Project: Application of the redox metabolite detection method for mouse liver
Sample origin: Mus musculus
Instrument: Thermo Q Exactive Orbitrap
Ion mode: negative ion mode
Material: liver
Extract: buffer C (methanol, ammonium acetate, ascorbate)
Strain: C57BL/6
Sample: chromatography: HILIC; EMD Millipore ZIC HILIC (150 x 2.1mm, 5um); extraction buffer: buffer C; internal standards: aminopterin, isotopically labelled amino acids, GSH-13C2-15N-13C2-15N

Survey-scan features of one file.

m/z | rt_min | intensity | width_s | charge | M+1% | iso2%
418.001 | 9.34 | 3.7e4 | 9 | - | - | -
121.041 | 9.34 | 1.7e5 | 24 | - | - | -
144.067 | 9.34 | 1.3e5 | 12 | - | - | -
170.046 | 9.34 | 1.3e5 | 13 | - | - | -
118.041 | 9.34 | 8.7e4 | 681 | - | - | -
187.109 | 9.34 | 8.5e4 | 9 | - | - | -
809.103 | 9.34 | 8.4e4 | 6 | - | - | -
372.087 | 9.34 | 7.2e4 | 9 | 1 | 35 | -
155.108 | 9.34 | 7.1e4 | 18 | - | - | -
227.071 | 9.34 | 4.9e4 | 12 | - | - | -
220.147 | 9.34 | 4.6e4 | 7 | - | - | -
684.088 | 9.34 | 4.4e4 | 12 | 1 | 18 | -
151.077 | 9.34 | 4.4e4 | 12 | - | - | -
449.109 | 9.34 | 4.4e4 | 9 | - | - | -
291.160 | 9.34 | 3.4e4 | 6 | - | - | -
346.561 | 9.34 | 2.8e4 | 9 | - | - | -
408.012 | 9.34 | 2.5e4 | 4 | - | - | -
578.089 | 9.36 | 5.2e4 | 9 | - | - | -
335.065 | 9.36 | 2.6e4 | 10 | - | - | -
286.978 | 9.36 | 2.6e4 | 28 | - | - | -
200.056 | 9.37 | 1.1e5 | 10 | - | - | -
395.065 | 9.37 | 1.0e5 | 3 | - | - | -
339.057 | 9.37 | 6.8e4 | 8 | - | - | -
319.048 | 9.37 | 6.2e4 | 4 | - | - | -
349.059 | 9.37 | 5.7e4 | 3 | - | - | -
347.043 | 9.37 | 4.9e4 | 6 | - | - | -
130.015 | 9.37 | 4.9e4 | 18 | - | - | -
127.040 | 9.37 | 4.6e4 | 37 | - | - | -
341.073 | 9.37 | 4.5e4 | 4 | - | - | -
239.140 | 9.37 | 4.4e4 | 4 | - | - | -
392.065 | 9.37 | 4.2e4 | 6 | - | - | -
137.036 | 9.37 | 4.2e4 | 24 | - | - | -
267.233 | 9.37 | 3.9e4 | 21 | - | - | -
383.101 | 9.37 | 3.9e4 | 4 | - | - | -
340.204 | 9.37 | 3.7e4 | 4 | - | - | -
343.077 | 9.37 | 3.6e4 | 10 | - | - | -
150.002 | 9.37 | 3.6e4 | 31 | - | - | -
249.171 | 9.37 | 3.6e4 | 4 | - | - | -
159.066 | 9.37 | 3.5e4 | 37 | - | - | -
114.056 | 9.37 | 3.5e4 | 12 | - | - | -
381.074 | 9.37 | 3.3e4 | 4 | - | - | -
226.997 | 9.37 | 3.2e4 | 6 | - | - | -
409.044 | 9.37 | 2.9e4 | 9 | - | - | -
262.153 | 9.37 | 2.7e4 | 4 | - | - | -
299.100 | 9.37 | 2.6e4 | 6 | - | - | -
390.049 | 9.37 | 2.5e4 | 6 | - | - | -
337.042 | 9.37 | 2.3e4 | 3 | - | - | -
459.327 | 9.37 | 2.1e4 | 16 | - | - | -
600.071 | 9.39 | 2.3e4 | 6 | - | - | -
169.087 | 9.39 | 5.9e4 | 213 | - | - | -
284.268 | 9.39 | 3.7e4 | 12 | - | - | -
163.040 | 9.39 | 2.5e4 | 6 | - | - | -
227.129 | 9.39 | 2.5e4 | 8 | - | - | -
154.088 | 9.39 | 2.3e4 | 12 | - | - | -
280.208 | 9.39 | 2.2e4 | 4 | - | - | -
579.091 | 9.39 | 2.0e4 | 4 | - | - | -
475.056 | 9.41 | 3.8e4 | 10 | - | - | -
161.009 | 9.42 | 1.0e5 | 84 | - | - | -
135.045 | 9.42 | 6.1e4 | 509 | - | - | -
223.134 | 9.42 | 3.3e4 | 6 | - | - | -
254.015 | 9.42 | 3.1e4 | 8 | - | - | -
232.925 | 9.42 | 3.0e4 | 4 | - | - | -
526.072 | 9.42 | 2.9e4 | 6 | - | - | -
265.083 | 9.42 | 2.5e4 | 4 | - | - | -
325.078 | 9.42 | 2.3e4 | 6 | - | - | -
114.936 | 9.42 | 2.3e4 | 10 | - | - | -
234.158 | 9.42 | 2.2e4 | 4 | - | - | -
363.038 | 9.42 | 2.2e4 | 10 | - | - | -
969.191 | 9.44 | 1.0e5 | 10 | - | - | -
454.077 | 9.44 | 6.3e4 | 5 | - | - | -
344.033 | 9.44 | 6.0e4 | 19 | - | - | -
171.066 | 9.44 | 6.0e4 | 34 | - | - | -
760.162 | 9.44 | 5.9e4 | 6 | - | - | -
173.082 | 9.44 | 3.6e4 | 12 | - | - | -
111.045 | 9.44 | 3.5e4 | 6 | - | - | -
782.144 | 9.44 | 3.2e4 | 6 | - | - | -
503.083 | 9.44 | 2.5e4 | 6 | - | - | -
247.170 | 9.44 | 2.1e4 | 6 | - | - | -
481.101 | 9.47 | 1.4e5 | 14 | - | - | -
96.977 | 9.47 | 1.1e5 | 78 | - | - | -
653.141 | 9.47 | 1.0e5 | 16 | - | - | -
287.063 | 9.47 | 9.3e4 | 13 | - | - | -
350.040 | 9.47 | 9.1e4 | 18 | - | - | -
141.067 | 9.47 | 8.6e4 | 15 | - | - | -
482.108 | 9.47 | 8.6e4 | 13 | - | - | -
504.091 | 9.47 | 8.5e4 | 9 | - | - | -
223.028 | 9.47 | 5.3e4 | 29 | - | - | -
673.092 | 9.47 | 3.7e4 | 16 | - | - | -
117.056 | 9.47 | 3.5e4 | 7 | - | - | -
616.163 | 9.47 | 2.9e4 | 10 | - | - | -
280.236 | 9.47 | 2.6e4 | 9 | - | - | -
75.045 | 9.47 | 2.5e4 | 9 | - | - | -
126.056 | 9.47 | 2.2e4 | 6 | - | - | -
520.056 | 9.47 | 2.2e4 | 6 | - | - | -
369.988 | 9.47 | 2.0e4 | 7 | - | - | -
344.024 | 9.49 | 1.5e5 | 13 | - | - | -
254.078 | 9.49 | 1.2e5 | 13 | 1 | 15 | -
328.047 | 9.49 | 6.0e4 | 13 | - | - | -
171.078 | 9.49 | 5.9e4 | 16 | - | - | -
288.057 | 9.49 | 4.6e4 | 15 | - | - | -
321.130 | 9.49 | 4.4e4 | 16 | - | - | -
215.092 | 9.49 | 3.6e4 | 10 | - | - | -
70.574 | 9.49 | 2.6e4 | 10 | - | - | -
652.115 | 9.49 | 2.4e4 | 13 | - | - | -
242.221 | 9.49 | 2.4e4 | 7 | - | - | -
306.048 | 9.51 | 1.0e5 | 13 | - | - | -
231.045 | 9.51 | 3.5e4 | 13 | - | - | -
143.046 | 9.52 | 1.7e5 | 15 | - | - | -
153.067 | 9.52 | 1.6e5 | 15 | - | - | -
329.062 | 9.52 | 1.4e5 | 17 | 1 | 11 | -
197.057 | 9.52 | 1.0e5 | 13 | - | - | -
213.186 | 9.52 | 7.4e4 | 22 | - | - | -
260.088 | 9.52 | 5.6e4 | 3 | - | - | -
166.023 | 9.52 | 4.7e4 | 194 | - | - | -
658.129 | 9.52 | 4.2e4 | 14 | - | - | -
107.050 | 9.52 | 3.7e4 | 120 | - | - | -
152.036 | 9.52 | 3.6e4 | 18 | - | - | -
304.061 | 9.52 | 3.6e4 | 13 | - | - | -
99.045 | 9.52 | 3.6e4 | 16 | - | - | -
179.989 | 9.52 | 3.6e4 | 9 | - | - | -
131.071 | 9.52 | 3.3e4 | 104 | - | - | -
366.006 | 9.52 | 3.2e4 | 10 | - | - | -
277.145 | 9.52 | 3.0e4 | 9 | - | - | -
239.202 | 9.52 | 2.8e4 | 10 | - | - | -
654.145 | 9.52 | 2.7e4 | 16 | 1 | 54 | -
93.019 | 9.52 | 2.6e4 | 7 | - | - | -
269.212 | 9.52 | 2.5e4 | 4 | - | - | -
70.573 | 9.52 | 2.3e4 | 12 | - | - | -
593.145 | 9.54 | 1.7e5 | 10 | 1 | 26 | 9
76.521 | 9.54 | 1.4e5 | 13 | - | - | -
179.046 | 9.54 | 1.3e5 | 13 | - | - | -
177.034 | 9.54 | 1.2e5 | 12 | - | - | -
378.098 | 9.54 | 1.1e5 | 10 | - | - | -
185.057 | 9.54 | 1.1e5 | 16 | - | - | -
228.099 | 9.54 | 9.7e4 | 13 | - | - | -
166.018 | 9.54 | 9.5e4 | 15 | - | - | -
192.043 | 9.54 | 8.4e4 | 13 | - | - | -
262.087 | 9.54 | 6.5e4 | 9 | - | - | -
98.025 | 9.54 | 6.5e4 | 673 | - | - | -
964.214 | 9.54 | 5.2e4 | 12 | - | - | -
330.055 | 9.54 | 4.8e4 | 18 | - | - | -
337.078 | 9.54 | 4.0e4 | 31 | - | - | -
490.094 | 9.54 | 3.9e4 | 15 | - | - | -
221.182 | 9.54 | 3.6e4 | 6 | - | - | -
234.158 | 9.54 | 3.5e4 | 10 | - | - | -
631.180 | 9.54 | 3.3e4 | 10 | - | - | -
93.001 | 9.54 | 3.3e4 | 12 | - | - | -
266.151 | 9.54 | 3.1e4 | 14 | - | - | -
410.051 | 9.54 | 2.6e4 | 10 | - | - | -
221.119 | 9.54 | 2.3e4 | 5 | - | - | -
133.014 | 9.54 | 2.2e4 | 6 | - | - | -
116.018 | 9.54 | 2.1e4 | 7 | - | - | -
361.996 | 9.56 | 7.1e4 | 15 | - | - | -
133.087 | 9.57 | 1.6e5 | 193 | - | - | -
153.533 | 9.57 | 1.1e5 | 16 | - | - | -
637.142 | 9.57 | 8.8e4 | 13 | 1 | 33 | -
160.007 | 9.57 | 7.4e4 | 15 | - | - | -
309.084 | 9.57 | 7.2e4 | 9 | - | - | -
210.089 | 9.57 | 6.3e4 | 13 | - | - | -
194.082 | 9.57 | 4.3e4 | 118 | - | - | -
367.990 | 9.57 | 4.0e4 | 12 | - | - | -
144.013 | 9.57 | 3.8e4 | 7 | - | - | -
201.113 | 9.57 | 3.3e4 | 16 | - | - | -
473.114 | 9.57 | 3.2e4 | 10 | - | - | -
345.027 | 9.57 | 2.2e4 | 6 | - | - | -
516.114 | 9.57 | 2.2e4 | 12 | - | - | -
669.083 | 9.57 | 2.1e4 | 7 | - | - | -
498.104 | 9.59 | 1.6e5 | 13 | 1 | 22 | -
651.111 | 9.59 | 8.5e4 | 12 | - | - | -
274.104 | 9.59 | 5.1e4 | 12 | - | - | -
615.130 | 9.59 | 2.7e4 | 16 | - | - | -
657.128 | 9.59 | 1.3e5 | 15 | - | - | -
356.977 | 9.59 | 4.6e4 | 17 | - | - | -
116.035 | 9.59 | 4.2e4 | 24 | - | - | -
96.009 | 9.59 | 3.6e4 | 22 | - | - | -
96.985 | 9.59 | 3.2e4 | 13 | - | - | -
127.999 | 9.59 | 3.1e4 | 9 | - | - | -
157.051 | 9.59 | 2.9e4 | 13 | - | - | -
363.992 | 9.59 | 2.9e4 | 14 | - | - | -
632.270 | 9.59 | 2.4e4 | 12 | - | - | -
294.180 | 9.59 | 2.3e4 | 13 | - | - | -
572.232 | 9.59 | 2.3e4 | 6 | - | - | -
372.982 | 9.59 | 2.1e4 | 7 | - | - | -
618.256 | 9.59 | 2.1e4 | 7 | - | - | -
165.997 | 9.59 | 2.1e4 | 6 | - | - | -
418.070 | 9.61 | 1.4e5 | 9 | 1 | 13 | -
166.029 | 9.62 | 1.3e5 | 18 | - | - | -
266.940 | 9.62 | 4.7e4 | 12 | - | - | -
345.087 | 9.62 | 4.0e4 | 15 | - | - | -
86.025 | 9.62 | 3.7e4 | 13 | - | - | -
441.055 | 9.62 | 3.1e4 | 11 | - | - | -
371.066 | 9.62 | 3.1e4 | 11 | - | - | -
249.171 | 9.62 | 3.0e4 | 9 | - | - | -
769.121 | 9.62 | 2.9e4 | 9 | - | - | -
264.109 | 9.62 | 2.7e4 | 12 | - | - | -
225.186 | 9.62 | 2.5e4 | 18 | - | - | -
226.997 | 9.62 | 2.3e4 | 12 | - | - | -
340.125 | 9.64 | 7.6e4 | 5 | - | - | -
142.999 | 9.64 | 5.8e4 | 16 | - | - | -
521.133 | 9.64 | 5.7e4 | 11 | - | - | -
